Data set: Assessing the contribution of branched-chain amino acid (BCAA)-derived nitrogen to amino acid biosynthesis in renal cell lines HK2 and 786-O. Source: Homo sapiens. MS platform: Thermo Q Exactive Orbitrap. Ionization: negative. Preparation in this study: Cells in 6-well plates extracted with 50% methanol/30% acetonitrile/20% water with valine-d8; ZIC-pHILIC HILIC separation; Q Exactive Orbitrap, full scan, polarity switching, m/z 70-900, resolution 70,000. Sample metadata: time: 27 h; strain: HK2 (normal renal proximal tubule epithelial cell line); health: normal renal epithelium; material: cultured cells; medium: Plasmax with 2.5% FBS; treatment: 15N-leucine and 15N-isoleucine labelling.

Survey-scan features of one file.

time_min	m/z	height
3.20	328.878	5.9e4
3.22	125.900	2.3e5
3.22	400.867	1.4e5
3.22	310.901	9.5e4
3.24	228.931	4.2e5
3.24	294.903	1.9e5
3.24	160.849	6.0e4
3.24	199.133	6.0e4
3.24	332.858	6.0e4
3.24	377.982	5.7e4
3.26	116.035	3.3e5
3.26	181.050	2.4e5
3.26	96.977	2.2e5
3.33	90.971	3.0e5
3.33	94.030	9.2e4
3.33	192.997	6.1e4
3.35	202.071	6.9e4
3.35	288.985	6.5e4
3.37	157.123	1.0e6
3.37	76.970	2.0e5
3.37	89.021	1.3e5
3.37	89.022	9.6e4
3.37	89.033	8.6e4
3.37	268.924	7.9e4
3.37	219.164	7.7e4
3.39	187.041	8.9e5
3.39	84.009	3.3e5
3.39	125.900	2.6e5
3.39	186.045	2.3e5
3.39	156.963	1.4e5
3.41	221.012	1.1e5
3.43	440.859	5.9e4
3.45	89.027	9.2e4
3.47	129.092	5.8e5
3.47	188.939	1.7e5
3.52	101.981	6.9e4
3.54	116.928	3.4e5
3.54	147.045	7.4e4
3.56	103.999	3.0e5
3.56	76.970	2.1e5
3.56	219.186	9.8e4
3.58	135.066	1.4e5
3.58	117.038	6.9e4
3.60	235.953	4.3e5
3.60	313.930	2.6e5
3.60	140.010	1.6e5
3.60	235.072	8.0e4
3.60	129.019	6.7e4
3.62	123.902	7.2e5
3.62	138.019	5.9e5
3.62	248.053	1.3e5
3.62	201.012	9.1e4
3.62	310.028	6.9e4
3.62	415.992	6.4e4
3.65	146.045	7.3e5
3.65	249.048	4.3e5
3.65	338.036	3.1e5
3.65	351.132	2.7e5
3.65	125.900	2.4e5
3.65	204.063	1.9e5
3.65	306.057	1.9e5
3.65	147.045	1.5e5
3.65	243.061	9.8e4
3.65	375.999	9.5e4
3.65	219.164	8.5e4
3.65	133.087	6.0e4
3.67	111.020	3.0e5
3.67	76.970	1.9e5
3.67	303.095	8.0e4
3.69	157.123	1.0e6
3.69	135.066	3.6e5
3.69	140.978	9.8e4
3.71	123.902	6.3e5
3.73	91.040	1.2e5
3.73	290.000	1.0e5
3.75	111.020	5.1e5
3.75	315.095	1.0e5
3.77	116.928	4.2e5
3.77	215.837	7.3e4
3.79	129.032	6.1e5
3.79	129.038	5.2e5
3.79	103.999	3.0e5
3.79	213.012	2.7e5
3.82	131.084	1.8e5
3.82	126.905	1.7e5
3.82	190.009	8.7e4
3.84	116.928	4.5e5
3.84	255.981	7.8e4
3.84	128.030	7.2e4
3.84	330.861	6.8e4
3.86	129.032	7.2e5
3.86	150.017	2.9e5
3.86	76.970	2.1e5
3.86	279.059	7.0e4
3.86	239.987	5.6e4
3.88	155.009	8.7e5
3.88	111.020	8.0e5
3.88	130.087	3.6e5
3.88	302.000	3.5e5
3.88	224.762	2.7e5
3.88	115.003	2.4e5
3.88	112.017	1.6e5
3.88	379.977	6.1e4
3.90	222.764	3.6e5
3.90	156.006	2.1e5
3.90	132.923	1.0e5
3.90	140.986	8.7e4
3.92	220.766	1.4e5
3.92	128.040	7.8e4
3.94	311.168	5.7e4
3.96	131.084	9.2e5
3.96	180.812	2.3e5
3.96	226.760	7.1e4
3.96	193.071	6.2e4
3.98	178.815	4.6e5
3.98	84.009	3.5e5
3.98	176.817	2.9e5
4.01	131.090	1.2e5
4.03	111.020	5.6e5
4.05	116.928	5.0e5
4.05	103.015	1.1e5
4.05	144.030	1.0e5
4.05	235.082	8.1e4
4.05	94.993	6.5e4
4.07	208.028	4.6e5
4.11	85.029	2.6e5
4.11	214.070	1.1e5
4.11	126.019	5.7e4
4.13	177.033	1.6e5
4.15	76.970	2.4e5
4.15	145.123	2.0e5
4.15	262.144	9.6e4
4.15	215.066	7.7e4
4.15	195.044	5.9e4
4.17	284.160	2.0e5
4.17	285.157	9.3e4
4.20	123.902	8.6e5
4.20	147.049	7.1e5
4.20	138.019	5.7e5
4.20	98.024	4.4e5
4.20	103.999	3.9e5
4.20	168.027	1.6e5
4.20	397.988	8.7e4
4.20	146.039	8.1e4
4.22	157.123	1.1e6
4.22	129.092	6.2e5
4.22	210.043	5.9e4
4.24	147.042	2.4e5
4.24	76.970	2.2e5
4.24	104.035	1.7e5
4.24	187.072	1.2e5
4.24	134.864	1.1e5
4.24	411.089	6.0e4
4.26	124.991	2.0e5
4.26	132.867	1.9e5
4.26	160.097	1.1e5
4.26	204.087	6.7e4
4.26	119.035	5.7e4
4.28	231.023	5.7e5
4.28	320.010	4.5e5
4.28	202.108	1.3e5
4.28	264.108	1.0e5
4.28	348.090	8.3e4
4.28	158.118	8.0e4
4.30	95.980	3.3e5
4.30	160.061	2.0e5
4.30	301.071	7.1e4
4.30	165.076	6.6e4
4.32	189.040	1.4e5
4.32	315.080	1.0e5
4.34	116.928	4.3e5
4.34	159.066	7.0e4
4.37	334.026	9.8e4
4.39	129.092	5.8e5
4.41	136.863	6.3e4
4.43	169.098	3.9e5
4.43	168.049	8.2e4
4.45	178.071	7.6e5
4.45	116.071	6.0e5
4.45	116.928	4.8e5
4.45	85.029	2.8e5
4.45	76.970	2.4e5
4.45	192.033	8.7e4
4.45	203.067	7.8e4
4.45	116.959	6.5e4
4.47	154.947	7.9e5
4.47	103.999	3.9e5
4.47	125.900	3.5e5
4.47	183.015	1.1e5
4.47	223.798	7.6e4
4.47	96.984	6.7e4
4.49	305.049	3.3e5
4.49	176.056	1.0e5
4.49	206.046	7.1e4
4.52	157.123	1.0e6
4.52	304.052	3.9e5
4.52	411.982	5.7e4
4.54	129.092	6.1e5
4.54	138.019	5.6e5
4.54	170.996	5.4e5
